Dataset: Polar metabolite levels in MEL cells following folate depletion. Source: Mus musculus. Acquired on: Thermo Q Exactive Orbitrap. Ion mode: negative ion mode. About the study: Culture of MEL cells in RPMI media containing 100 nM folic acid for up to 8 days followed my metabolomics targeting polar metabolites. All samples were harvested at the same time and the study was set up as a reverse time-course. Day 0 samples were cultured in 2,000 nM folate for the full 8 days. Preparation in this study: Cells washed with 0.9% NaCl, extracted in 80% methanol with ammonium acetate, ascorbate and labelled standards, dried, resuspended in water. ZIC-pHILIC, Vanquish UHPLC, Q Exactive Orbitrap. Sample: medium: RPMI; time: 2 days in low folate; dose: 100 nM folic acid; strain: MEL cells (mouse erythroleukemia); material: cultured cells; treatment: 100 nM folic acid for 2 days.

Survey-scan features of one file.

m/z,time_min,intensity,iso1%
281.052,6.31,4.6e5,-
288.054,6.31,3.1e5,15
130.015,6.31,2.7e5,-
261.043,6.31,1.3e5,-
217.017,6.31,1.1e5,-
127.004,6.31,1.1e5,-
144.007,6.31,1.0e5,-
517.212,6.31,9.9e4,-
408.060,6.31,8.4e4,-
208.047,6.31,5.9e4,-
109.041,6.31,5.1e4,-
83.014,6.33,5.4e5,-
390.038,6.33,4.7e5,-
135.030,6.33,4.2e5,-
148.034,6.33,3.3e5,18
321.047,6.33,3.2e5,-
118.015,6.33,1.8e5,-
373.023,6.33,1.5e5,-
481.066,6.33,1.4e5,-
392.049,6.33,1.3e5,-
151.002,6.33,1.3e5,-
275.059,6.33,1.1e5,-
191.029,6.33,9.5e4,-
463.055,6.33,8.8e4,-
287.022,6.33,8.6e4,-
187.127,6.33,6.5e4,-
298.038,6.33,6.2e4,-
210.034,6.33,4.1e4,-
401.059,6.35,4.3e5,-
115.004,6.35,2.9e5,-
369.009,6.35,2.9e5,-
193.024,6.35,2.4e5,-
382.064,6.35,2.1e5,-
152.981,6.35,1.8e5,-
280.068,6.35,1.8e5,-
387.020,6.35,1.5e5,-
218.031,6.35,1.3e5,-
308.987,6.35,1.1e5,-
271.027,6.35,1.0e5,-
127.999,6.35,1.0e5,-
192.040,6.35,9.8e4,-
216.016,6.35,9.1e4,-
178.044,6.35,9.1e4,-
270.976,6.35,8.4e4,-
124.988,6.35,8.3e4,-
384.099,6.35,6.7e4,-
485.206,6.35,5.9e4,-
399.042,6.35,5.4e4,-
272.944,6.35,4.9e4,-
91.745,6.35,4.9e4,-
245.048,6.35,4.4e4,-
190.933,6.35,4.4e4,-
165.041,6.38,4.6e5,-
385.027,6.38,3.7e5,-
214.120,6.38,3.3e5,-
390.050,6.38,2.4e5,-
226.013,6.38,1.8e5,-
192.999,6.38,1.8e5,-
355.053,6.38,1.6e5,-
367.016,6.38,1.6e5,-
306.065,6.38,9.5e4,-
287.058,6.38,9.2e4,-
384.030,6.38,8.9e4,-
451.013,6.38,6.8e4,-
389.053,6.38,6.3e4,-
307.049,6.40,5.5e5,16
191.039,6.40,3.2e5,-
409.045,6.40,2.7e5,-
306.052,6.40,1.4e5,-
247.064,6.40,1.2e5,-
191.010,6.40,1.1e5,-
153.055,6.40,9.3e4,-
156.054,6.40,8.0e4,-
179.057,6.40,7.3e4,-
166.997,6.40,6.4e4,-
282.056,6.40,5.9e4,-
115.021,6.43,4.7e5,-
71.014,6.43,3.8e5,-
235.035,6.43,1.6e5,-
181.012,6.43,1.5e5,-
281.016,6.43,1.4e5,-
353.037,6.43,7.3e4,-
402.062,6.43,7.2e4,-
235.027,6.43,4.7e4,-
211.098,6.43,4.3e4,-
385.053,6.45,1.3e5,-
152.036,6.45,9.0e4,-
379.017,6.45,8.8e4,-
162.041,6.45,8.2e4,-
122.025,6.45,6.7e4,-
128.971,6.45,6.7e4,-
255.013,6.47,2.2e5,-
113.992,6.47,1.3e5,-
100.012,6.47,1.3e5,-
116.983,6.47,8.8e4,-
103.023,6.47,6.4e4,-
366.020,6.47,5.8e4,-
188.021,6.47,5.1e4,-
173.017,6.47,4.2e4,-
250.057,6.50,1.2e5,-
287.006,6.50,7.2e4,-
251.042,6.50,6.7e4,-
147.067,6.50,6.3e4,-
211.023,6.50,5.2e4,-
487.022,6.50,4.4e4,-
269.213,6.50,4.3e4,-
174.013,6.52,5.5e5,-
100.041,6.52,8.3e4,-
212.018,6.52,6.9e4,-
212.990,6.52,6.3e4,-
117.056,6.52,4.7e4,-
89.028,6.55,4.4e5,12
189.046,6.55,3.2e5,-
182.989,6.55,8.1e4,-
103.040,6.55,7.8e4,-
275.041,6.55,7.3e4,-
221.155,6.55,6.8e4,-
114.981,6.55,6.6e4,-
187.111,6.55,5.5e4,-
129.059,6.55,5.3e4,-
325.042,6.55,5.1e4,-
157.051,6.55,4.3e4,-
89.052,6.57,1.6e5,-
154.999,6.57,8.7e4,-
134.048,6.57,6.4e4,-
257.968,6.57,5.3e4,-
372.027,6.57,4.5e4,-
298.039,6.57,4.0e4,-
127.004,6.59,1.3e5,-
114.025,6.59,1.2e5,-
288.987,6.59,9.7e4,-
125.900,6.59,8.4e4,-
191.011,6.59,8.4e4,-
112.004,6.59,8.2e4,-
192.002,6.59,5.1e4,-
88.997,6.62,1.4e5,-
220.083,6.62,1.3e5,-
156.991,6.62,9.8e4,-
133.015,6.62,8.9e4,-
280.105,6.62,7.4e4,-
234.984,6.62,6.6e4,-
255.000,6.62,5.7e4,-
112.041,6.62,4.8e4,-
270.102,6.64,2.0e5,-
207.052,6.64,1.4e5,-
412.112,6.64,5.6e4,-
354.961,6.64,3.9e4,-
194.906,6.64,3.7e4,-
171.028,6.67,7.8e4,-
124.041,6.67,6.7e4,-
198.022,6.67,5.0e4,-
340.205,6.67,4.6e4,-
228.206,6.67,4.3e4,-
394.101,6.67,4.3e4,-
137.004,6.67,4.2e4,-
222.099,6.69,4.3e5,12
156.999,6.69,6.6e4,-
267.234,6.69,4.9e4,-
89.028,6.71,2.9e5,-
89.029,6.74,1.1e5,-
125.900,6.74,7.7e4,-
145.003,6.74,3.8e4,-
185.082,6.74,3.5e4,-
135.030,6.76,3.2e5,-
112.986,6.76,6.1e4,-
459.328,6.76,5.6e4,-
213.016,6.76,3.4e4,-
171.015,6.76,3.3e4,-
236.106,6.76,3.3e4,-
87.009,6.79,3.7e5,-
158.083,6.79,4.1e4,-
159.103,6.79,2.9e4,-
127.004,6.81,6.8e4,-
191.030,6.81,5.5e4,-
164.979,6.81,4.5e4,-
122.025,6.81,3.6e4,-
117.005,6.84,2.2e5,-
352.214,6.84,5.0e4,-
237.077,6.84,3.2e4,-
273.023,6.84,3.1e4,-
150.042,6.86,1.8e5,-
129.025,6.86,8.2e4,-
129.015,6.86,7.4e4,-
119.002,6.86,4.3e4,-
451.012,6.86,2.8e4,-
153.031,6.86,2.7e4,-
99.045,6.86,2.7e4,-
238.128,6.88,3.2e4,-
138.988,6.88,2.8e4,-
408.061,6.88,2.7e4,-
371.976,6.88,2.6e4,-
221.067,6.88,2.5e4,-
248.974,6.91,6.0e4,-
155.023,6.91,2.7e4,-
243.063,6.93,1.4e5,-
127.040,6.93,4.1e4,-
109.041,6.93,3.5e4,-
87.009,6.96,3.3e5,-
156.991,6.96,1.4e5,-
125.900,6.96,6.5e4,-
